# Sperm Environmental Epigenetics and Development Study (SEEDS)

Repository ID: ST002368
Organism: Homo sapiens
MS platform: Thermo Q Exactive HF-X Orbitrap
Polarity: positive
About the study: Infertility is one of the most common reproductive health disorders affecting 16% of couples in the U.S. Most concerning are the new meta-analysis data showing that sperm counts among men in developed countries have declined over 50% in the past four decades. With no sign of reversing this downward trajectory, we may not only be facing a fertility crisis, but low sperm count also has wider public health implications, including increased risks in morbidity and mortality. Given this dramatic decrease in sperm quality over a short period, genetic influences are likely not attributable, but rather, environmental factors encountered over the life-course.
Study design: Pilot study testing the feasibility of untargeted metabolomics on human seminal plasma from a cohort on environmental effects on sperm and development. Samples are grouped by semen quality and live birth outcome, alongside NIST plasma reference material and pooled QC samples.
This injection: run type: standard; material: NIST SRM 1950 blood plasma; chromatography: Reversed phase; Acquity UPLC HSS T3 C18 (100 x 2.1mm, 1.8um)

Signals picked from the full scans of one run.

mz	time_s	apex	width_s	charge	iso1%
131.0898	59	5.3e6	8	-	-
189.0735	59	5.1e6	6	1	5
217.0684	59	1.8e6	7	-	-
171.0630	59	6.4e5	9	-	-
124.9739	59	3.0e5	16	-	-
150.9618	59	2.5e5	12	-	-
173.9925	59	2.4e5	13	-	-
93.0128	59	2.0e5	16	-	-
101.0347	59	1.9e5	17	-	-
86.9928	59	1.8e5	13	-	-
113.0962	59	1.8e5	19	-	-
102.0995	59	1.7e5	16	-	-
125.0963	59	1.6e5	15	-	-
161.0963	59	1.5e5	13	-	-
205.1265	60	1.1e7	4	-	-
120.9810	60	1.1e7	7	-	-
144.1021	60	1.1e7	6	-	-
84.9598	60	9.5e6	19	-	-
140.0320	60	9.1e6	6	-	-
149.9612	60	8.5e6	19	1	2
156.0770	60	6.4e6	6	-	-
203.1392	60	6.4e6	7	-	-
118.0501	60	5.6e6	6	-	-
134.9966	60	5.3e6	19	-	-
181.9874	60	3.4e6	18	-	-
148.9760	60	2.6e6	19	-	-
191.9721	60	2.1e6	346	1	12
172.9926	60	1.9e6	9	-	-
76.0394	60	1.9e6	6	-	-
130.9654	60	1.6e6	20	-	-
178.9639	60	1.5e6	19	-	-
227.9384	60	1.4e6	16	-	-
139.0503	60	1.3e6	4	-	-
166.0841	60	1.1e6	9	-	-
125.0391	60	9.9e5	20	-	-
169.0109	60	9.4e5	4	-	-
162.9916	60	9.1e5	19	-	-
178.0864	60	8.9e5	7	-	-
127.0348	60	8.2e5	19	-	-
100.0394	60	8.2e5	86	-	-
139.0184	60	7.5e5	23	-	-
241.9541	60	4.9e5	16	-	-
190.9929	60	4.8e5	6	-	-
154.9650	60	4.5e5	17	-	-
213.9228	60	4.2e5	19	-	-
133.9589	60	4.0e5	16	-	-
167.0133	60	3.7e5	16	-	-
222.9749	60	3.6e5	16	-	-
160.0132	60	3.3e5	16	-	-
245.9490	60	3.3e5	19	-	-
172.0328	60	3.0e5	16	-	-
216.9795	60	3.0e5	16	-	-
164.9774	60	2.9e5	16	-	-
198.9851	60	2.8e5	16	-	-
137.9539	60	2.6e5	16	-	-
153.0073	60	2.4e5	16	-	-
195.9667	60	2.2e5	15	-	-
157.9781	60	2.1e5	15	-	-
199.1807	60	2.1e5	23	-	-
153.0340	60	2.0e5	12	-	-
190.9963	60	1.9e5	16	-	-
199.9436	60	1.8e5	15	-	-
116.9861	62	6.8e6	19	-	-
164.9847	62	5.6e6	19	1	3
115.0504	62	4.4e6	6	-	-
126.0532	62	3.1e6	4	-	-
173.0290	62	3.0e6	19	-	-
209.0557	62	2.5e6	6	-	-
143.0318	62	2.0e6	6	-	-
155.0451	62	1.8e6	6	-	-
96.0445	62	1.4e6	4	-	-
166.0864	62	1.3e6	6	-	-
171.0336	62	2.6e5	16	-	-
158.1178	63	7.5e6	6	-	-
152.0684	63	3.1e6	6	-	-
189.9927	63	1.9e5	7	-	-
145.1338	65	2.3e6	6	-	-
199.0215	65	1.8e6	6	-	-
145.0609	65	9.2e5	8	-	-
112.0395	65	9.1e5	7	-	-
136.9898	65	8.1e5	32	-	-
121.9663	65	5.5e5	154	-	-
232.9744	65	5.1e5	4	-	-
168.0081	65	2.4e5	17	-	-
128.1072	65	2.3e5	68	-	-
149.9976	65	1.8e5	13	-	-
193.0022	66	1.1e7	7	1	5
265.0231	66	7.1e6	6	-	-
205.0288	66	5.6e6	6	-	-
119.0179	66	5.4e6	6	-	-
219.0177	66	5.3e6	6	-	-
102.0551	66	5.0e6	6	-	-
164.0683	66	3.9e6	6	-	-
237.0283	66	3.2e6	6	-	-
221.9822	66	3.2e6	7	-	-
142.0865	66	3.2e6	6	-	-
116.9635	66	3.2e6	6	-	-
162.9690	66	3.0e6	6	-	-
208.9744	66	2.9e6	6	-	-
257.0135	66	2.8e6	6	-	-
144.9585	66	2.6e6	6	-	-
151.9768	66	2.6e6	6	-	-
205.9875	66	2.6e6	7	-	-
188.9686	66	2.3e6	6	-	-
236.9905	66	2.3e6	6	-	-
207.0177	66	2.3e6	7	-	-
280.9954	66	2.1e6	6	-	-
222.9901	66	1.7e6	6	-	-
167.0297	66	1.7e6	6	-	-
193.9874	66	1.5e6	6	-	-
179.9717	66	1.4e6	6	-	-
177.0246	66	1.4e6	6	-	-
128.9860	66	1.4e6	6	-	-
184.9926	66	1.4e6	6	-	-
175.9769	66	1.3e6	7	-	-
146.9966	66	1.3e6	6	-	-
177.9925	66	1.1e6	6	-	-
189.9561	66	1.1e6	10	-	-
203.9722	66	1.0e6	6	-	-
165.0072	66	1.0e6	6	-	-
148.9898	66	1.0e6	6	-	-
161.9611	66	9.4e5	7	-	-
201.9678	66	9.3e5	6	-	-
217.9877	66	9.1e5	6	-	-
139.9768	66	9.1e5	140	-	-
251.0438	66	7.8e5	6	-	-
148.0390	66	7.7e5	8	-	-
191.9644	66	7.5e5	6	-	-
194.9598	66	7.4e5	6	-	-
217.0189	66	7.4e5	8	-	-
210.9748	66	6.6e5	6	-	-
151.0184	66	6.6e5	6	-	-
165.0340	66	6.5e5	6	-	-
208.0030	66	6.0e5	11	-	-
189.9670	66	5.9e5	6	-	-
179.0132	66	5.8e5	6	-	-
178.9845	66	5.4e5	7	-	-
220.9972	66	5.0e5	7	-	-
169.0599	66	4.3e5	8	-	-
180.9351	66	4.3e5	6	-	-
280.0922	66	4.0e5	7	-	-
161.0024	66	3.1e5	16	-	-
145.9667	66	2.8e5	162	-	-
153.0660	66	2.2e5	20	-	-
171.0252	66	2.2e5	6	-	-
88.9911	66	1.8e5	7	-	-
207.9666	67	2.8e6	7	-	-
199.0082	67	1.9e6	10	-	-
173.0787	67	1.3e6	8	-	-
138.0528	67	7.4e5	6	-	-
221.0108	67	5.0e5	6	-	-
171.0133	67	4.4e5	6	-	-
212.9874	67	2.1e5	6	-	-
229.1548	69	4.1e6	42	1	11
157.0473	69	2.1e6	4	-	-
131.0341	69	1.4e6	6	-	-
221.0646	69	8.8e5	7	-	-
280.1391	70	1.3e6	7	-	-
199.0827	70	1.2e6	7	-	-
171.0263	70	1.2e6	6	-	-
262.1286	70	1.1e6	6	-	-
152.0708	70	8.3e5	9	-	-
181.0723	70	7.9e5	9	-	-
124.0395	70	7.2e5	329	-	-
135.0442	70	6.0e5	7	-	-
75.0805	70	3.7e5	213	-	-
161.0963	70	1.5e5	10	-	-
268.9603	71	6.7e6	6	-	-
297.0825	71	6.7e6	165	-	-
252.9880	71	4.9e6	6	-	-
270.9986	71	4.7e6	6	-	-
267.9525	71	2.7e6	6	-	-
142.0249	71	2.7e6	4	-	-
126.0551	71	8.6e5	14	-	-
97.0398	71	7.2e5	232	-	-
111.0554	71	6.8e5	52	-	-
114.0300	71	6.7e5	4	-	-
171.0630	71	4.7e5	15	-	-
194.1178	71	4.0e5	28	-	-
226.0426	71	3.6e5	121	-	-
283.0305	71	3.5e5	107	-	-
137.0599	71	3.3e5	53	-	-
112.0758	71	3.0e5	111	-	-
101.1075	71	3.0e5	205	-	-
225.0669	71	2.2e5	163	-	-
108.0445	71	2.0e5	42	-	-
153.0340	71	2.0e5	46	-	-
73.0649	73	1.1e7	31	-	-
157.0134	73	1.3e6	7	-	-
130.9820	73	1.3e6	13	-	-
175.0239	73	1.0e6	7	-	-
210.0610	73	6.4e5	6	-	-
121.0722	73	3.0e5	10	-	-
153.0547	73	2.3e5	160	-	-
141.0912	73	1.7e5	43	-	-
120.0558	73	1.3e5	13	-	-
129.0184	74	6.5e6	7	-	-
282.1198	74	5.0e6	5	-	-
139.0028	74	3.5e6	7	-	-
147.0290	74	2.9e6	7	-	-
